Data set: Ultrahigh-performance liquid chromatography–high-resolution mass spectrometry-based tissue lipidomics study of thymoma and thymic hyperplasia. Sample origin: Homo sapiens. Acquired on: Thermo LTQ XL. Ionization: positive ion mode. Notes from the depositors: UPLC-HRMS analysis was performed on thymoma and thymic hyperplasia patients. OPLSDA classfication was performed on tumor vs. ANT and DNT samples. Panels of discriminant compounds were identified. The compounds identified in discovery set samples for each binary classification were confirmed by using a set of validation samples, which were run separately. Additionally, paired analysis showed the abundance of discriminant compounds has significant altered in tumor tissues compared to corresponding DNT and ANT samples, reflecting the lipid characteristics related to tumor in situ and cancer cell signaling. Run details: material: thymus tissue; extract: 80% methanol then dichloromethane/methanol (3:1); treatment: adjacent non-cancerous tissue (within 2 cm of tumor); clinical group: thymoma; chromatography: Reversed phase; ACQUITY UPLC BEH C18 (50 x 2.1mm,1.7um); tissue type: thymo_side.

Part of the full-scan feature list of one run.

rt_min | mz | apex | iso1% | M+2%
12.17 | 578.585 | 2.4e4 | - | -
12.17 | 663.572 | 3.5e3 | - | -
12.20 | 103.122 | 4.4e4 | - | -
12.20 | 814.629 | 4.0e4 | 50 | -
12.20 | 196.826 | 6.2e3 | - | -
12.20 | 198.711 | 3.8e3 | - | -
12.22 | 117.138 | 7.2e4 | - | -
12.22 | 690.600 | 6.6e3 | 43 | -
12.24 | 662.568 | 7.5e3 | - | -
12.27 | 594.579 | 1.2e4 | 37 | -
12.27 | 128.070 | 8.4e3 | - | -
12.31 | 196.831 | 6.8e3 | - | -
12.31 | 643.632 | 4.1e3 | - | -
12.31 | 146.173 | 3.4e3 | - | -
12.35 | 116.081 | 9.0e3 | - | -
12.35 | 100.075 | 8.7e3 | - | -
12.35 | 146.117 | 3.7e3 | - | -
12.38 | 125.107 | 2.8e4 | - | -
12.38 | 610.611 | 3.9e3 | 34 | -
12.40 | 646.611 | 2.6e4 | 35 | 9
12.40 | 302.305 | 1.5e4 | - | -
12.40 | 598.574 | 7.9e3 | - | -
12.42 | 117.138 | 7.7e4 | - | -
12.46 | 143.081 | 3.5e3 | - | -
12.47 | 171.149 | 5.4e4 | - | -
12.47 | 100.111 | 2.7e4 | - | -
12.47 | 102.128 | 7.6e3 | - | -
12.53 | 171.185 | 3.7e3 | - | -
12.55 | 112.075 | 3.6e3 | - | -
12.57 | 250.955 | 1.3e4 | - | -
12.60 | 620.595 | 3.0e4 | 39 | 8
12.60 | 196.825 | 6.6e3 | - | -
12.66 | 294.981 | 4.4e3 | - | -
12.68 | 610.622 | 1.4e4 | 33 | -
12.68 | 565.564 | 9.7e3 | - | -
12.68 | 228.149 | 7.4e3 | - | -
12.71 | 776.612 | 3.7e3 | - | -
12.75 | 772.582 | 5.2e3 | - | -
12.79 | 196.831 | 6.1e3 | - | -
12.79 | 172.152 | 3.5e3 | - | -
12.80 | 768.547 | 7.1e3 | - | -
12.84 | 139.122 | 7.0e3 | - | -
12.86 | 116.143 | 5.0e4 | - | -
12.86 | 196.827 | 6.3e3 | - | -
12.91 | 274.274 | 3.4e4 | - | -
12.93 | 177.033 | 6.4e4 | - | -
12.93 | 123.055 | 6.2e4 | 4 | -
12.97 | 104.106 | 2.8e4 | - | -
12.97 | 116.106 | 1.0e4 | - | -
12.97 | 460.267 | 9.5e3 | - | -
12.97 | 111.055 | 4.8e3 | - | -
13.06 | 141.113 | 2.0e4 | - | -
13.08 | 113.107 | 2.1e4 | - | -
13.08 | 123.091 | 6.9e3 | - | -
13.08 | 173.201 | 4.7e3 | - | -
13.10 | 103.122 | 4.4e4 | - | -
13.10 | 143.154 | 8.4e3 | - | -
13.10 | 716.615 | 4.5e3 | - | -
13.10 | 117.101 | 3.8e3 | - | -
13.10 | 246.242 | 3.4e3 | - | -
13.11 | 688.584 | 3.6e3 | 58 | -
13.13 | 198.711 | 4.6e3 | - | -
13.15 | 139.049 | 5.1e3 | - | -
13.17 | 117.138 | 7.5e4 | - | -
13.19 | 324.216 | 4.3e4 | 14 | -
13.19 | 115.122 | 2.4e4 | - | -
13.19 | 761.650 | 9.1e3 | - | -
13.21 | 151.096 | 1.1e4 | - | -
13.21 | 250.971 | 3.6e3 | - | -
13.24 | 123.055 | 5.9e4 | - | -
13.24 | 800.668 | 1.0e4 | 23 | -
13.24 | 762.653 | 4.1e3 | - | -
13.26 | 668.652 | 1.1e4 | 41 | -
13.26 | 158.964 | 3.7e3 | - | -
13.28 | 196.829 | 5.3e3 | - | -
13.30 | 813.680 | 8.4e3 | - | -
13.32 | 122.096 | 1.1e4 | - | -
13.34 | 117.138 | 7.4e4 | - | -
13.35 | 814.684 | 4.2e3 | - | -
13.35 | 161.070 | 3.8e3 | - | -
13.35 | 831.690 | 3.6e3 | - | -
13.35 | 114.054 | 3.4e3 | - | -
13.43 | 774.653 | 2.2e4 | - | -
13.43 | 113.070 | 9.2e3 | - | -
13.46 | 123.055 | 5.7e4 | - | -
13.46 | 198.715 | 4.2e3 | - | -
13.48 | 773.651 | 5.9e4 | - | -
13.48 | 786.250 | 3.6e4 | 70 | 34
13.48 | 789.247 | 6.1e3 | 32 | -
13.48 | 760.197 | 5.1e3 | 41 | -
13.50 | 775.656 | 5.0e3 | - | -
13.50 | 152.070 | 4.0e3 | - | -
13.52 | 196.828 | 6.2e3 | - | -
13.52 | 758.256 | 4.9e3 | 69 | 87
13.54 | 809.229 | 3.9e3 | - | -
13.57 | 196.828 | 5.8e3 | - | -
13.64 | 117.138 | 7.7e4 | - | -
13.64 | 802.628 | 3.4e3 | - | -
13.81 | 748.619 | 5.5e4 | 34 | -
13.81 | 850.664 | 6.3e3 | 51 | -
